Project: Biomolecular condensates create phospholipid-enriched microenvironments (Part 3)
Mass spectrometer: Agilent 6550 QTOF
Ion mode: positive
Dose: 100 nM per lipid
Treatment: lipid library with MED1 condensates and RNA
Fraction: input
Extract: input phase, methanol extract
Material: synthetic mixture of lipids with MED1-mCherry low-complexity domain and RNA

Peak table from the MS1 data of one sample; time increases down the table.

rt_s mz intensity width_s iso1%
120 275.163 1.3e4 26 -
120 358.296 1.2e4 10 -
120 243.123 1.1e4 37 -
120 356.319 1.0e4 30 -
120 302.198 9.7e3 28 -
121 263.231 2.0e4 27 -
121 267.124 1.9e4 32 -
121 198.185 1.5e4 23 -
121 325.309 1.5e4 39 -
121 249.185 1.5e4 36 -
121 328.287 1.4e4 40 -
121 353.341 1.2e4 44 -
121 256.194 1.2e4 20 -
121 332.244 1.1e4 37 -
121 367.320 1.0e4 26 -
121 283.190 1.0e4 23 -
121 583.415 9.2e3 37 -
122 219.138 4.0e4 61 -
122 245.193 3.1e4 30 -
122 371.315 2.9e4 48 -
122 311.256 2.5e4 36 -
122 239.156 2.2e4 29 -
122 346.010 2.0e4 45 -
122 217.107 1.9e4 17 -
122 171.138 1.6e4 46 -
122 89.070 1.5e4 32 -
122 383.352 1.3e4 39 -
122 357.297 1.3e4 22 -
122 209.187 1.2e4 16 -
122 265.214 1.2e4 30 -
122 214.121 1.2e4 4 -
122 706.453 1.0e4 34 -
122 191.105 1.0e4 17 -
122 298.201 9.6e3 16 -
123 354.229 4.3e4 43 25
123 536.416 2.2e4 21 -
123 341.197 1.8e4 32 -
123 934.640 1.7e4 50 67
123 267.230 1.6e4 36 -
123 354.286 1.4e4 48 -
123 369.337 1.4e4 49 -
123 243.195 1.3e4 46 -
123 285.134 1.3e4 47 -
123 684.563 1.2e4 11 -
123 569.436 1.2e4 25 -
123 186.112 1.1e4 7 -
123 193.122 1.0e4 25 -
123 383.319 9.7e3 37 -
123 414.286 9.7e3 38 -
123 301.141 9.6e3 9 -
123 261.167 8.8e3 7 -
123 369.254 8.7e3 11 -
123 337.313 8.5e3 26 -
123 604.472 8.2e3 30 -
124 230.175 3.7e4 33 -
124 355.320 1.9e4 55 -
124 148.060 1.3e4 10 -
124 353.305 1.3e4 45 -
124 240.196 9.8e3 10 -
124 155.106 9.6e3 17 -
124 411.384 8.7e3 23 -
124 155.087 8.6e3 7 -
125 381.986 5.3e4 47 -
125 212.164 4.4e4 31 -
125 276.195 4.3e4 50 -
125 317.057 3.0e4 26 -
125 114.091 2.4e4 18 -
125 328.212 1.7e4 52 -
125 367.991 1.7e4 34 -
125 585.431 1.5e4 47 -
125 186.076 1.3e4 22 -
125 308.282 1.1e4 21 -
125 385.331 1.0e4 25 -
126 832.636 2.4e4 17 59
126 383.983 2.1e4 42 -
126 642.515 1.1e4 10 -
126 309.279 1.1e4 33 -
126 399.345 9.4e3 35 -
126 808.623 8.5e3 19 -
126 395.388 8.3e3 20 -
126 265.252 8.1e3 22 -
127 218.102 3.7e4 16 -
127 250.130 1.6e4 26 -
127 323.295 8.4e3 30 -
128 341.305 2.3e4 57 -
128 166.096 1.1e4 5 -
129 732.547 4.8e4 13 40
129 728.589 2.2e4 27 37
129 818.624 7.2e3 5 -
129 413.362 7.0e3 13 -
130 610.124 2.8e4 5 -
130 639.150 2.2e4 5 -
130 403.085 1.7e4 4 -
130 686.543 1.1e4 18 -
130 397.368 9.2e3 28 -
130 383.256 7.9e3 14 -
130 678.479 7.1e3 6 -
130 238.179 7.0e3 5 -
130 230.141 6.2e3 14 -
132 904.693 4.2e4 17 52
132 700.558 1.5e4 18 -
132 261.168 8.5e3 16 -
132 468.477 8.4e3 24 -
132 369.252 8.3e3 24 -
132 191.099 7.8e3 16 -
134 804.604 3.9e4 15 47
134 241.187 3.0e4 4 -
134 158.082 1.8e4 25 -
134 224.165 1.7e4 35 -
134 230.117 8.8e3 7 -
134 202.107 8.3e3 15 -
134 614.572 6.3e3 13 -
134 229.179 9.0e3 5 -
134 231.171 8.2e3 10 -
134 298.244 6.9e3 13 -
135 111.054 1.6e4 22 -
135 417.961 9.3e3 18 -
135 64.015 7.6e3 25 -
136 673.529 2.2e4 25 33
136 461.363 1.1e4 22 -
136 660.513 7.8e3 15 -
136 71.036 7.4e3 14 -
136 125.069 7.3e3 8 -
136 496.507 7.3e3 20 -
136 242.182 7.0e3 5 -
136 217.083 6.8e3 17 -
136 524.538 6.4e3 13 -
136 231.176 5.8e3 8 -
137 295.973 8.7e3 10 -
137 440.446 8.0e3 22 -
137 100.075 7.5e3 13 -
137 138.091 6.7e3 9 -
138 791.591 2.0e4 22 -
138 722.507 8.8e3 16 -
138 268.014 7.7e3 19 -
139 313.983 1.8e4 15 -
139 216.159 1.5e4 46 -
139 35.059 1.3e4 25 -
139 190.107 1.0e4 12 -
139 710.595 7.1e3 5 -
139 646.501 5.7e3 7 -
140 122.096 2.3e4 72 -
140 288.181 1.6e4 30 -
140 580.442 1.3e4 26 -
140 550.628 1.2e4 7 -
140 372.349 9.2e3 7 -
140 240.153 6.8e3 7 -
140 400.341 6.1e3 10 -
141 636.592 3.2e4 8 53
141 662.607 2.8e4 8 50
141 234.185 2.5e4 6 -
141 666.603 2.4e4 9 50
141 346.346 2.2e4 14 -
141 876.661 1.9e4 16 46
141 692.618 1.8e4 8 46
141 744.583 1.6e4 27 -
141 634.576 1.3e4 8 55
141 252.124 9.5e3 22 -
141 694.630 8.9e3 4 -
141 660.592 8.3e3 6 -
141 684.574 7.4e3 5 -
141 447.348 6.8e3 9 -
141 708.611 6.4e3 4 -
142 209.169 3.3e4 13 -
142 638.576 1.7e4 7 41
142 608.562 1.6e4 9 41
142 538.443 1.5e4 7 -
142 374.377 1.4e4 12 -
142 652.586 1.1e4 7 -
142 678.602 1.0e4 7 -
142 280.142 9.3e3 10 -
142 357.296 8.9e3 15 -
142 676.586 7.6e3 4 -
142 640.585 7.3e3 4 -
142 275.256 5.9e3 8 -
143 540.536 1.5e4 5 -
143 223.121 8.6e3 14 -
143 650.573 7.1e3 4 -
143 390.334 6.5e3 6 -
144 776.574 2.3e4 14 51
144 512.504 1.8e4 5 -
144 88.039 1.6e4 6 -
144 531.489 1.5e4 6 -
144 508.544 1.2e4 6 -
144 362.304 1.1e4 8 -
144 547.518 9.8e3 6 -
144 545.504 9.4e3 5 -
144 388.394 8.1e3 12 -
145 318.315 4.1e4 13 -
145 452.482 2.9e4 5 -
145 242.052 2.7e4 7 -
145 503.457 2.2e4 6 -
145 519.488 2.2e4 6 -
145 480.513 1.9e4 6 -
145 517.473 1.9e4 5 -
145 334.274 1.6e4 9 -
145 346.310 1.4e4 10 -
145 360.322 1.4e4 18 -
145 505.473 1.2e4 5 -
145 245.138 1.0e4 21 -
